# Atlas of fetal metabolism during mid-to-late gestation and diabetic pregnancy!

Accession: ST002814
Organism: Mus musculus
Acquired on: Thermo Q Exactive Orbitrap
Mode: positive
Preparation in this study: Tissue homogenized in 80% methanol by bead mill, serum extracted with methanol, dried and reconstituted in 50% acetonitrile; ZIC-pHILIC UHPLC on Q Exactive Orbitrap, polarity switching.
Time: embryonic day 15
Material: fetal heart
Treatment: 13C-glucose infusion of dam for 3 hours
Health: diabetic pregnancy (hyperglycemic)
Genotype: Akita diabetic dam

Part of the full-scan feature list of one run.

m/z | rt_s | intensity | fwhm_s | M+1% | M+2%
320.0741 | 509 | 3.0e4 | 13 | - | -
306.0932 | 509 | 3.0e4 | 25 | - | -
267.0824 | 509 | 2.8e4 | 25 | - | -
321.0932 | 509 | 2.7e4 | 16 | - | -
157.0611 | 509 | 2.6e4 | 16 | - | -
270.1007 | 509 | 2.6e4 | 13 | - | -
306.0757 | 509 | 2.3e4 | 16 | - | -
364.0641 | 509 | 2.3e4 | 13 | - | -
195.0881 | 509 | 1.9e4 | 170 | - | -
260.0878 | 509 | 1.5e4 | 13 | - | -
117.0663 | 509 | 1.3e4 | 152 | - | -
282.1185 | 512 | 1.3e5 | 19 | - | -
316.1336 | 512 | 8.7e4 | 19 | - | -
190.0475 | 512 | 5.0e4 | 13 | - | -
188.0554 | 512 | 4.9e4 | 16 | - | -
433.0761 | 512 | 4.0e4 | 13 | - | -
164.0556 | 512 | 3.1e4 | 16 | - | -
112.0510 | 512 | 2.7e4 | 25 | - | -
322.0201 | 512 | 2.3e4 | 25 | - | -
247.0928 | 512 | 2.0e4 | 25 | - | -
249.0638 | 512 | 1.6e4 | 22 | - | -
252.1444 | 512 | 1.3e4 | 156 | - | -
431.0730 | 516 | 1.2e5 | 19 | - | -
741.1264 | 516 | 6.3e4 | 13 | 30 | -
280.1029 | 516 | 3.5e4 | 25 | - | -
105.0745 | 516 | 3.2e4 | 215 | - | -
343.1235 | 516 | 3.1e4 | 22 | - | -
567.2177 | 516 | 3.0e4 | 19 | - | -
700.1502 | 516 | 2.7e4 | 13 | - | -
132.1022 | 516 | 2.6e4 | 180 | - | -
470.1442 | 516 | 2.2e4 | 25 | - | -
233.0270 | 516 | 1.9e4 | 19 | - | -
263.0874 | 516 | 1.7e4 | 19 | - | -
325.0432 | 519 | 1.3e5 | 19 | 9 | -
212.1289 | 519 | 1.2e5 | 41 | - | -
205.0822 | 519 | 1.1e5 | 22 | - | -
212.0779 | 519 | 7.8e4 | 22 | - | -
184.0067 | 519 | 6.6e4 | 19 | - | -
215.0944 | 519 | 5.5e4 | 205 | - | -
345.0807 | 519 | 5.2e4 | 16 | - | -
